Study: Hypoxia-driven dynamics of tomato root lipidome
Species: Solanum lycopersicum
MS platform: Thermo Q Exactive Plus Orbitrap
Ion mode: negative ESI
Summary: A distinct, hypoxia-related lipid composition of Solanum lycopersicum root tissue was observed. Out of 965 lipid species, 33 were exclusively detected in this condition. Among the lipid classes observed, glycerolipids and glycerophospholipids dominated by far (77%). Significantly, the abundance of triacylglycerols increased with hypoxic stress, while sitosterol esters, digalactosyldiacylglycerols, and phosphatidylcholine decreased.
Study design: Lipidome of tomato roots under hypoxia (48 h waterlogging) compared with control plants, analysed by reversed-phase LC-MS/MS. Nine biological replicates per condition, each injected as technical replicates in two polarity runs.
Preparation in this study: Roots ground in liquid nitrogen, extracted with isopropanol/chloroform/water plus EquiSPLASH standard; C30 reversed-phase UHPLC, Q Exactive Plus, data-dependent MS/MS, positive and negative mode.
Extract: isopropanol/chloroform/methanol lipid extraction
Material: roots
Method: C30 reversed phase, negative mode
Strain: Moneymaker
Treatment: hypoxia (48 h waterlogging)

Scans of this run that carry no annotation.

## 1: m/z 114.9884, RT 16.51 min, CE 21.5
DOMINANT (> 50 %) at m/z 99.9243.
INTERMEDIATE (15–50 %) at m/z 68.9941.
MINOR (≤ 15 %) at m/z 59.9328	71.0487	97.9296	114.9885.

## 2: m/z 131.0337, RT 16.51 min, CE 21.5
DOMINANT (> 50 %) at m/z 113.9246.
INTERMEDIATE (15–50 %) at m/z 70.9751	70.9793	85.0643	87.0437	99.9242.
MINOR (≤ 15 %) at m/z 50.9504	68.9713	98.9644	131.0331.

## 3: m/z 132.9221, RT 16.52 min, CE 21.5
DOMINANT (> 50 %) at m/z 115.9193.
INTERMEDIATE (15–50 %) at m/z 132.9221.
MINOR (≤ 15 %) at m/z 100.9321	116.9195.

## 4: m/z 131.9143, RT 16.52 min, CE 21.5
DOMINANT (> 50 %) at m/z 115.9193.
MINOR (≤ 15 %) at m/z 71.0100	99.9241	100.9322.

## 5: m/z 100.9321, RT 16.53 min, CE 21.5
DOMINANT (> 50 %) at m/z 100.9321.
MINOR (≤ 15 %) at m/z 70.4800	70.4842.

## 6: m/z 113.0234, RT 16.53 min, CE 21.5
DOMINANT (> 50 %) at m/z 68.9942.

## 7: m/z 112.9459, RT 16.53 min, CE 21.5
DOMINANT (> 50 %) at m/z 68.9942.

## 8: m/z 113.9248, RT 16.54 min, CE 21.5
DOMINANT (> 50 %) at m/z 68.9942	69.9975	113.9248.
MINOR (≤ 15 %) at m/z 59.0486	70.8830	86.0006	97.9297.

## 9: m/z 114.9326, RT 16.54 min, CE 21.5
DOMINANT (> 50 %) at m/z 99.9242	114.9326.
INTERMEDIATE (15–50 %) at m/z 68.9942.
MINOR (≤ 15 %) at m/z 90.0021	97.9298.

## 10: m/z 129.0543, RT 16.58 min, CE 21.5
DOMINANT (> 50 %) at m/z 79.0826	85.0277	129.0543.
INTERMEDIATE (15–50 %) at m/z 80.8967.

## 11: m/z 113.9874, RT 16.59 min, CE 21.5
DOMINANT (> 50 %) at m/z 68.9942	69.9975.
INTERMEDIATE (15–50 %) at m/z 113.9874.
MINOR (≤ 15 %) at m/z 59.0487	76.9900	97.9298	99.9190	108.0061.

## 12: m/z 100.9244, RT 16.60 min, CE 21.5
DOMINANT (> 50 %) at m/z 100.9321.
INTERMEDIATE (15–50 %) at m/z 99.9243	100.9245.
MINOR (≤ 15 %) at m/z 100.9645.

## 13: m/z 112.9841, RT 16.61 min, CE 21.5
DOMINANT (> 50 %) at m/z 68.9942.
MINOR (≤ 15 %) at m/z 69.0516	69.0559	112.9842.

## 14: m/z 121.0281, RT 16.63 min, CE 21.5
DOMINANT (> 50 %) at m/z 121.0281.
MINOR (≤ 15 %) at m/z 71.9605	87.9493.

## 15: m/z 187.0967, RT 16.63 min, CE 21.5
DOMINANT (> 50 %) at m/z 187.0968.
INTERMEDIATE (15–50 %) at m/z 125.0957	158.8912	159.8920.
MINOR (≤ 15 %) at m/z 52.9986	94.0933	113.9252	142.8971	143.8977.

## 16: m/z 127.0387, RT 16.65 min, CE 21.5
DOMINANT (> 50 %) at m/z 71.1870	71.1907	83.0486.
INTERMEDIATE (15–50 %) at m/z 67.0795	85.1322	89.6851	127.0392.

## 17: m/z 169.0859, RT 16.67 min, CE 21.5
DOMINANT (> 50 %) at m/z 125.0958.
INTERMEDIATE (15–50 %) at m/z 70.8115	169.0860.
MINOR (≤ 15 %) at m/z 59.3027	71.0485	101.5625.

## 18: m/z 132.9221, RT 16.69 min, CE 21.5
DOMINANT (> 50 %) at m/z 115.9193.
INTERMEDIATE (15–50 %) at m/z 132.9221.
MINOR (≤ 15 %) at m/z 100.9321	116.9196.

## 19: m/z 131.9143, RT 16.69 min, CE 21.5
DOMINANT (> 50 %) at m/z 115.9193.
MINOR (≤ 15 %) at m/z 87.9455	99.9241	100.9320.

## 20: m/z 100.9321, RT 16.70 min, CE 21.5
DOMINANT (> 50 %) at m/z 100.9321.
MINOR (≤ 15 %) at m/z 50.9463.

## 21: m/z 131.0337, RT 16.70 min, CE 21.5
DOMINANT (> 50 %) at m/z 113.9248.
INTERMEDIATE (15–50 %) at m/z 87.0435	99.9244	114.9764	131.0335.
MINOR (≤ 15 %) at m/z 60.0587	82.0775.

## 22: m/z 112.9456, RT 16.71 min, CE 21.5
DOMINANT (> 50 %) at m/z 68.9942.

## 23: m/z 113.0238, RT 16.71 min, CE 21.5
DOMINANT (> 50 %) at m/z 68.9942.

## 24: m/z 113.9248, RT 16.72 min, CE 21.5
DOMINANT (> 50 %) at m/z 68.9942	69.9975	113.9248.
INTERMEDIATE (15–50 %) at m/z 70.8830.
MINOR (≤ 15 %) at m/z 57.0330	59.0486	79.0281	97.9299.

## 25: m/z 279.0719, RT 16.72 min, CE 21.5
DOMINANT (> 50 %) at m/z 129.0180.
INTERMEDIATE (15–50 %) at m/z 59.0579	120.8394.

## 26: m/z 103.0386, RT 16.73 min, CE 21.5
DOMINANT (> 50 %) at m/z 57.0330.
INTERMEDIATE (15–50 %) at m/z 59.0486	100.9242	103.0387.

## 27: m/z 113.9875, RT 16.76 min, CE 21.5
DOMINANT (> 50 %) at m/z 68.9942	69.9975.
INTERMEDIATE (15–50 %) at m/z 113.9875.
MINOR (≤ 15 %) at m/z 59.0487	97.9298.

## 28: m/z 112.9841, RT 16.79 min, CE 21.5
DOMINANT (> 50 %) at m/z 68.9942.
MINOR (≤ 15 %) at m/z 112.9842.

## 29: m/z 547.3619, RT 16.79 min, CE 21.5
DOMINANT (> 50 %) at m/z 112.9841.
INTERMEDIATE (15–50 %) at m/z 71.1897.
MINOR (≤ 15 %) at m/z 56.6299	65.6706	68.9941	93.7580	97.2659	104.9664	121.2238	176.5333.

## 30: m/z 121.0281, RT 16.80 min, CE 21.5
DOMINANT (> 50 %) at m/z 121.0281.
MINOR (≤ 15 %) at m/z 60.7045	66.2661	71.1891	75.8856	78.5701	85.2996	88.4144	88.6611.
